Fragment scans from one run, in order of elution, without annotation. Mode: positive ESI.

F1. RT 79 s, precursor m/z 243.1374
226.1688 <37> 225.1623 <102> 198.1709 <25> 197.1698 <37> 197.1333 <86>
181.1015 <1000> 167.0865 <19> 156.0800 <23> 153.1064 <98> 152.1464 <62>
142.1073 <21> 141.1073 <118> 139.0571 <24> 138.0989 <28> 132.1067 <103>
130.0903 <28> 130.0538 <18> 129.1078 <40> 125.0758 <285> 113.1111 <86>
113.0396 <21> 110.0763 <44> 110.0298 <36> 87.1057 <22> 86.1025 <304>
84.0872 <128> 84.0504 <449> 70.0727 <75>

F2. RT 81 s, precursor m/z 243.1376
226.1686 <17> 225.1636 <78> 197.1699 <32> 197.1331 <41> 182.1044 <37>
181.1013 <1000> 170.1054 <19> 154.1142 <16> 153.1091 <54> 153.0706 <21>
152.1469 <31> 152.1111 <18> 141.1078 <110> 132.1060 <37> 130.0928 <25>
129.1088 <44> 125.0756 <301> 114.0458 <14> 113.1133 <64> 112.0798 <16>
110.0751 <30> 86.1034 <219> 84.0880 <48> 84.0506 <271> 70.0726 <47>

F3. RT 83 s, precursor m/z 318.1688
215.1438 <87> 205.0870 <136> 201.1272 <331> 187.0764 <77> 183.1167 <178>
174.1374 <45> 173.1335 <609> 170.0520 <97> 159.0806 <91> 156.1065 <235>
145.0658 <59> 143.1229 <76> 141.1062 <79> 141.0710 <136> 139.0881 <37>
136.0831 <59> 132.1078 <42> 132.0860 <39> 130.0897 <48> 130.0569 <102>
129.1055 <77> 128.1113 <138> 127.0553 <37> 125.0788 <51> 124.0445 <137>
120.0851 <40> 119.0539 <40> 116.0767 <56> 113.0771 <47> 110.0780 <77>
102.0600 <84> 87.1056 <66> 86.1025 <1000> 84.0883 <43> 84.0503 <159>
72.0884 <94>

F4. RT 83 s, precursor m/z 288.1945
181.1006 <131> 175.1107 <164> 173.1337 <299> 171.1164 <87> 156.0774 <111>
146.0656 <55> 143.1215 <341> 130.0571 <63> 129.1084 <320> 118.0906 <145>
116.0745 <322> 110.0733 <69> 102.0599 <61> 87.1050 <61> 86.1026 <1000>
84.0873 <106> 72.0879 <169> 70.0719 <131>

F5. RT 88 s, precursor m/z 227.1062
211.1129 <37> 209.0952 <112> 182.1015 <30> 181.1022 <1000> 153.1052 <94>
141.1079 <325> 125.0764 <302> 120.0852 <45> 116.0747 <109> 113.1124 <175>
113.0371 <32> 110.0751 <47> 98.0658 <58> 96.0868 <38> 86.1016 <344>
85.0453 <84> 84.0503 <437> 72.0870 <81> 70.0722 <973>

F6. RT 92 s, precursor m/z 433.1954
431.2210 <58> 332.1478 <348> 261.1472 <207> 240.1362 <94> 235.0955 <197>
231.1744 <128> 229.1591 <90> 229.1182 <100> 205.1020 <245> 203.1049 <107>
201.1266 <258> 200.1040 <51> 197.1327 <82> 189.0796 <157> 188.0744 <1000>
185.0978 <135> 183.1169 <148> 173.0599 <113> 169.1372 <102> 159.0971 <90>
157.1020 <116> 148.0638 <300> 146.0659 <255> 145.0649 <194> 144.0839 <59>
136.0809 <84> 130.0544 <103> 129.1093 <120> 127.0545 <198> 110.0789 <95>
102.0593 <107> 101.0764 <65> 87.1072 <71> 86.1020 <567> 84.0502 <98>
70.0720 <188>

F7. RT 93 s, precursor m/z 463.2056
399.2240 <15> 339.1176 <16> 334.1751 <17> 246.0806 <21> 245.0802 <127>
235.1249 <25> 232.1754 <136> 231.1736 <1000> 231.1121 <15> 230.1611 <66>
229.1585 <87> 227.0709 <15> 219.1367 <44> 218.0886 <26> 217.0851 <215>
215.1405 <25> 201.1284 <27> 199.0781 <34> 187.1107 <15> 185.1696 <44>
182.0501 <15> 181.0649 <42> 148.0627 <16> 147.0812 <25> 142.0901 <18>
140.0754 <18> 133.0681 <15> 130.0538 <53> 127.0879 <16> 118.0901 <23>
102.0603 <60> 101.0773 <20> 88.0426 <15> 87.1059 <27> 86.1022 <615>
84.0508 <33>

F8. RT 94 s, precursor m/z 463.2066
339.1193 <15> 334.1794 <15> 246.0823 <24> 245.0799 <145> 243.1376 <14>
241.0863 <19> 235.1238 <14> 233.1742 <19> 232.1771 <119> 231.1733 <1000>
230.1612 <88> 229.1586 <71> 219.1384 <53> 218.0880 <22> 217.0857 <224>
215.1432 <25> 201.1278 <46> 200.0639 <16> 199.0748 <36> 185.1673 <46>
185.0993 <16> 182.0490 <20> 181.0650 <44> 157.0667 <19> 154.0527 <16>
147.1182 <33> 147.0806 <26> 130.0549 <51> 129.1062 <14> 127.0905 <14>
118.0908 <51> 102.0603 <62> 87.1067 <46> 86.1024 <525> 84.0503 <52>
70.0715 <26>

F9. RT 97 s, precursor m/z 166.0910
121.0892 <45> 120.0857 <1000> 107.0552 <45> 105.0498 <152> 104.0643 <56>
103.0597 <561> 102.0498 <35> 93.0763 <43> 91.0595 <64> 84.9670 <41>
77.0440 <69>

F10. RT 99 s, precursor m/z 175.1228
158.0632 <156> 157.0816 <176> 156.0711 <48> 131.0714 <107> 130.0698 <1000>
118.0698 <62> 103.0577 <54> 70.0735 <58>

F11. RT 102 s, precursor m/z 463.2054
338.1748 <60> 312.1528 <114> 294.1848 <69> 249.0867 <156> 246.0835 <73>
245.0803 <604> 243.1415 <68> 242.1920 <91> 242.1066 <100> 235.1247 <103>
232.1781 <78> 231.1740 <365> 219.1379 <189> 218.0908 <80> 217.0860 <990>
201.1284 <67> 199.0753 <143> 197.1326 <148> 185.0594 <65> 183.1544 <82>
182.0497 <102> 181.1008 <79> 181.0635 <66> 175.0924 <130> 172.0646 <135>
167.0872 <87> 154.0518 <63> 147.0804 <118> 138.0620 <107> 130.0555 <243>
127.0907 <118> 116.0363 <84> 102.0596 <288> 87.1079 <66> 86.1030 <1000>
84.0506 <134>

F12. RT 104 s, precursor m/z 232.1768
120.0807 <56> 110.0757 <115> 87.1056 <114> 86.1023 <1000> 72.0855 <53>
69.0766 <182>

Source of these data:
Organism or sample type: Staphylococcus aureus
Acquired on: maXis
Preparation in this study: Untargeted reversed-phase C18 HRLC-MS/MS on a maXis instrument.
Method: RP-C18 untargeted LC-MS/MS, maXis
Medium: RPMI
Dataset: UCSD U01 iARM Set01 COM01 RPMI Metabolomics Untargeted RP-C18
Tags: UCSD U01
Repository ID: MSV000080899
